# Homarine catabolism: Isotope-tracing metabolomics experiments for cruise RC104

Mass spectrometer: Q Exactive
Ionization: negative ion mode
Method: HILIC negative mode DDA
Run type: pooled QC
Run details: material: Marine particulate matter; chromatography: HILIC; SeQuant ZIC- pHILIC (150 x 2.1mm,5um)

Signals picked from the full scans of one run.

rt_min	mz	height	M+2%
7.08	115.0389	3.5e4	-
7.08	294.9034	1.8e4	-
7.10	96.9836	1.9e4	-
7.10	87.0075	1.9e4	-
7.10	75.9934	1.5e4	-
7.13	166.9566	3.7e4	-
7.15	188.9387	5.6e4	-
7.15	248.9730	1.6e4	-
7.15	61.0202	1.2e4	-
7.17	91.0289	8.2e4	-
7.17	94.9918	2.5e4	-
7.19	228.9316	4.4e4	-
7.19	211.2799	3.6e4	-
7.22	61.0168	4.0e4	-
7.22	61.0256	1.7e4	-
7.22	250.0365	1.5e4	-
7.22	226.0831	1.4e4	-
7.23	121.0508	6.6e4	-
7.23	103.9190	5.2e4	-
7.23	273.9170	1.5e4	-
7.23	161.0460	1.4e4	-
7.25	157.0149	6.5e4	-
7.25	96.9762	6.4e4	-
7.25	101.0595	5.5e4	-
7.25	131.0352	5.0e4	-
7.25	188.0921	2.2e4	-
7.25	119.0603	1.9e4	-
7.25	184.0622	1.4e4	-
7.28	103.9977	7.2e4	-
7.28	140.9853	3.2e4	-
7.28	61.0361	3.1e4	-
7.28	206.0463	2.6e4	-
7.30	212.1316	4.0e4	-
7.30	162.0664	3.9e4	-
7.30	212.0158	2.1e4	-
7.30	177.0774	2.1e4	-
7.30	76.9868	1.9e4	-
7.30	108.0385	1.7e4	-
7.30	211.0666	1.5e4	-
7.30	212.2370	1.4e4	-
7.30	148.0619	1.2e4	-
7.32	61.9960	1.0e5	-
7.32	120.0556	8.6e4	-
7.32	130.0399	5.3e4	-
7.32	157.0510	5.2e4	-
7.32	150.0663	5.0e4	-
7.32	212.1233	1.6e4	-
7.34	162.9592	7.4e4	-
7.34	148.0506	6.3e4	-
7.34	110.0348	4.6e4	-
7.34	211.2805	4.6e4	-
7.34	212.8727	4.4e4	-
7.34	108.0555	3.0e4	-
7.34	110.0429	1.6e4	-
7.34	135.0553	1.3e4	-
7.34	202.0728	1.2e4	-
7.37	92.0241	1.1e5	-
7.37	105.0446	9.9e4	-
7.37	61.1148	8.8e4	-
7.37	136.0506	8.5e4	-
7.37	131.0352	7.4e4	-
7.37	118.0399	6.2e4	-
7.37	133.0509	6.0e4	-
7.37	122.0348	5.7e4	-
7.37	186.0778	5.5e4	-
7.37	68.0129	5.3e4	-
7.37	163.0618	5.2e4	-
7.37	111.0552	4.9e4	-
7.37	147.0666	4.8e4	-
7.37	138.0662	4.6e4	-
7.37	107.0239	4.6e4	-
7.37	159.0667	4.3e4	-
7.37	95.0238	3.9e4	-
7.37	175.0618	3.8e4	-
7.37	93.0082	3.5e4	-
7.37	108.0192	2.8e4	-
7.37	172.0620	2.7e4	-
7.37	134.0713	2.7e4	-
7.37	173.0825	2.4e4	-
7.37	90.0085	2.2e4	-
7.37	135.0666	2.1e4	-
7.37	161.0824	2.1e4	-
7.37	305.1118	2.0e4	-
7.37	66.0085	1.9e4	-
7.37	113.0345	1.8e4	-
7.37	138.0299	1.8e4	-
7.37	61.0137	1.5e4	-
7.39	283.1299	1.1e5	-
7.39	244.9056	1.6e4	-
7.42	214.0805	1.1e5	-
7.42	61.0008	1.1e5	-
7.42	61.0168	4.6e4	-
7.43	101.0232	3.1e4	-
7.43	61.0037	1.7e4	-
7.48	117.0546	1.5e4	-
7.48	184.0067	1.5e4	-
7.48	61.0078	1.2e4	-
7.50	199.0370	6.0e4	-
7.50	155.0817	3.2e4	-
7.50	262.9075	1.8e4	-
7.52	199.0097	2.1e4	-
7.52	139.9166	1.6e4	-
7.52	273.0762	1.3e4	-
7.57	136.0506	6.8e4	-
7.57	131.0352	6.3e4	-
7.57	130.0400	6.3e4	-
7.57	121.0508	6.3e4	-
7.57	111.0552	4.7e4	-
7.57	211.2803	4.0e4	-
7.57	159.0667	3.9e4	-
7.57	149.0460	3.4e4	-
7.57	136.8620	1.7e4	-
7.57	161.8840	1.4e4	-
7.57	119.0603	1.3e4	-
7.59	145.0509	9.8e4	-
7.59	150.0663	4.3e4	-
7.59	93.0082	2.4e4	-
7.59	165.0773	1.7e4	-
7.59	119.0240	1.7e4	-
7.59	89.0133	1.6e4	-
7.59	94.0286	1.5e4	-
7.59	110.0429	1.4e4	-
7.59	125.8983	1.3e4	-
7.62	138.9405	1.4e4	-
7.64	94.9918	3.2e4	-
7.64	141.0183	2.0e4	-
7.66	105.9882	7.5e4	-
7.66	222.9144	4.1e4	-
7.66	107.9330	1.7e4	-
7.66	135.0553	1.5e4	-
7.66	238.1275	1.4e4	-
7.66	109.0759	1.2e4	-
7.68	96.9344	2.8e4	-
7.71	194.9391	1.4e4	-
7.73	140.9645	6.0e4	-
7.73	212.2370	1.8e4	-
7.73	325.1844	1.6e4	-
7.73	216.0886	1.5e4	-
7.73	187.0618	1.3e4	-
7.75	116.0242	1.9e4	-
7.75	61.0143	1.9e4	-
7.75	160.9485	1.7e4	-
7.75	135.0348	1.5e4	-
7.77	121.0283	2.7e4	-
7.80	88.0391	8.1e4	-
7.80	61.0169	5.5e4	-
7.80	211.2805	4.5e4	-
7.80	212.1328	3.1e4	-
7.80	136.8620	1.3e4	-
7.82	202.0729	2.1e4	-
7.82	146.0350	1.3e4	-
7.82	135.0666	1.3e4	-
7.82	225.9429	1.3e4	-
7.84	102.0548	7.2e4	-
7.84	143.9146	3.7e4	-
7.84	99.9245	3.0e4	-
7.87	172.0621	1.7e4	-
7.87	61.0040	1.3e4	-
7.87	216.0885	1.2e4	-
7.89	158.0073	5.9e4	-
7.89	91.0208	5.8e4	-
7.89	134.8637	3.9e4	-
7.89	212.0255	1.7e4	-
7.91	132.8668	6.8e4	-
7.91	90.9323	2.8e4	-
7.91	121.0283	2.6e4	-
7.91	136.8618	1.6e4	-
7.91	119.0339	1.4e4	-
7.91	248.9731	1.4e4	-
7.93	258.0445	1.6e4	-
7.93	90.0085	1.6e4	-
7.95	61.0008	1.2e5	-
7.95	145.0510	7.9e4	-
7.95	157.0510	5.4e4	-
7.95	171.0668	5.1e4	-
7.95	118.0399	5.1e4	-
7.95	163.0617	3.2e4	-
7.95	164.0344	2.2e4	-
7.98	141.0183	1.6e4	-
8.00	154.9465	2.0e4	-
8.00	71.0126	1.6e4	-
8.02	211.0620	1.5e4	-
8.05	160.0606	3.8e4	-
8.05	130.0399	3.6e4	-
8.05	134.8650	2.7e4	-
8.05	266.0895	2.2e4	-
8.05	61.1152	1.5e4	-
8.07	144.9745	4.1e4	-
8.09	157.0149	8.0e4	-
8.09	61.0168	3.9e4	-
8.09	136.8620	1.8e4	-
8.12	79.9561	2.1e4	-
8.12	125.8992	1.3e4	-
8.13	159.0290	1.1e5	-
8.13	61.0255	1.8e4	-
8.16	133.0509	5.6e4	-
8.16	186.9652	2.7e4	-
8.16	235.9533	2.6e4	-
8.18	267.0735	3.5e4	-
8.18	129.0312	1.8e4	-
